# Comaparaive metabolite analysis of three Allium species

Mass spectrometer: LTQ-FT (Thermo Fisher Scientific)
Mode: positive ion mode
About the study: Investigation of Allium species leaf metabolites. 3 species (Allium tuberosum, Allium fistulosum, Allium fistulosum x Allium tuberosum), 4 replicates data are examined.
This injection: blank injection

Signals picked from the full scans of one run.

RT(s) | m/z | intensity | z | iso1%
401 | 287.222 | 8.9e3 | - | -
401 | 266.228 | 6.3e3 | - | -
403 | 232.980 | 2.5e4 | - | -
403 | 297.014 | 1.3e4 | - | -
405 | 250.991 | 4.7e4 | - | -
405 | 195.087 | 3.0e4 | - | -
405 | 268.061 | 1.6e4 | - | -
405 | 812.418 | 1.0e4 | - | -
405 | 304.248 | 9.9e3 | - | -
405 | 376.032 | 7.5e3 | - | -
407 | 465.127 | 2.4e4 | - | -
407 | 470.356 | 1.4e4 | - | -
407 | 481.161 | 1.2e4 | - | -
409 | 306.999 | 2.9e4 | - | -
409 | 224.185 | 2.3e4 | - | -
409 | 236.184 | 2.2e4 | - | -
409 | 378.025 | 1.0e4 | - | -
409 | 227.984 | 7.6e3 | - | -
411 | 611.167 | 4.1e4 | 1 | 41
411 | 235.177 | 1.3e4 | - | -
412 | 538.147 | 2.7e4 | - | -
412 | 198.185 | 1.5e4 | - | -
412 | 207.159 | 1.4e4 | - | -
412 | 389.115 | 1.0e4 | - | -
412 | 434.169 | 1.0e4 | - | -
414 | 227.983 | 3.9e4 | - | -
414 | 218.982 | 3.0e4 | - | -
414 | 378.039 | 1.9e4 | - | -
414 | 509.187 | 1.1e4 | - | -
416 | 1495.654 | 1.9e4 | - | -
416 | 810.891 | 1.4e4 | - | -
416 | 381.017 | 1.3e4 | - | -
418 | 205.003 | 2.3e4 | - | -
418 | 463.136 | 9.4e3 | - | -
418 | 537.132 | 8.7e3 | - | -
419 | 267.236 | 2.5e4 | - | -
421 | 582.206 | 3.3e4 | - | -
421 | 228.990 | 1.8e4 | - | -
421 | 537.157 | 1.1e4 | - | -
426 | 378.026 | 1.4e4 | - | -
428 | 269.810 | 2.1e4 | - | -
428 | 359.751 | 2.1e4 | - | -
430 | 269.813 | 2.1e4 | - | -
430 | 214.005 | 1.1e4 | - | -
432 | 630.189 | 2.1e4 | - | -
432 | 470.356 | 1.7e4 | - | -
433 | 249.206 | 5.2e4 | - | -
433 | 224.012 | 5.0e4 | - | -
433 | 408.135 | 1.6e4 | - | -
435 | 376.029 | 1.5e4 | - | -
437 | 702.212 | 1.7e4 | - | -
439 | 481.156 | 3.3e4 | - | -
440 | 1495.657 | 1.9e4 | - | -
440 | 610.293 | 1.7e4 | - | -
442 | 555.174 | 3.9e4 | - | -
442 | 481.161 | 1.9e4 | - | -
442 | 480.164 | 8.6e3 | - | -
444 | 613.164 | 1.5e4 | - | -
446 | 818.911 | 1.5e4 | - | -
449 | 376.042 | 1.5e4 | - | -
449 | 215.011 | 1.2e4 | - | -
451 | 434.169 | 1.3e4 | - | -
453 | 810.431 | 2.0e4 | - | -
453 | 381.035 | 1.8e4 | - | -
453 | 273.076 | 1.5e4 | - | -
453 | 610.261 | 1.4e4 | - | -
455 | 294.264 | 3.2e4 | - | -
456 | 377.041 | 2.8e4 | - | -
456 | 482.153 | 2.7e4 | - | -
456 | 236.184 | 2.7e4 | - | -
458 | 214.003 | 4.2e4 | - | -
458 | 379.038 | 3.0e4 | - | -
458 | 556.172 | 2.9e4 | - | -
458 | 558.584 | 2.0e4 | - | -
460 | 464.134 | 1.1e4 | - | -
460 | 610.183 | 8.4e3 | - | -
462 | 508.188 | 2.9e4 | - | -
462 | 702.212 | 1.5e4 | - | -
462 | 610.302 | 1.0e4 | - | -
462 | 463.118 | 9.3e3 | - | -
462 | 1120.727 | 9.2e3 | - | -
464 | 274.006 | 4.6e4 | - | -
464 | 332.119 | 3.4e4 | - | -
464 | 812.418 | 1.6e4 | - | -
468 | 311.030 | 2.4e4 | - | -
468 | 378.029 | 9.0e3 | - | -
469 | 582.206 | 2.9e4 | - | -
471 | 250.990 | 4.2e4 | - | -
471 | 224.012 | 3.6e4 | - | -
471 | 232.980 | 2.4e4 | - | -
471 | 279.004 | 1.2e4 | - | -
473 | 297.014 | 3.3e4 | - | -
473 | 590.060 | 1.5e4 | - | -
473 | 320.030 | 1.1e4 | - | -
473 | 376.046 | 8.4e3 | - | -
475 | 308.269 | 1.4e4 | - | -
477 | 227.983 | 2.4e4 | - | -
479 | 182.985 | 1.9e4 | - | -
479 | 275.010 | 1.1e4 | - | -
481 | 195.088 | 2.9e4 | - | -
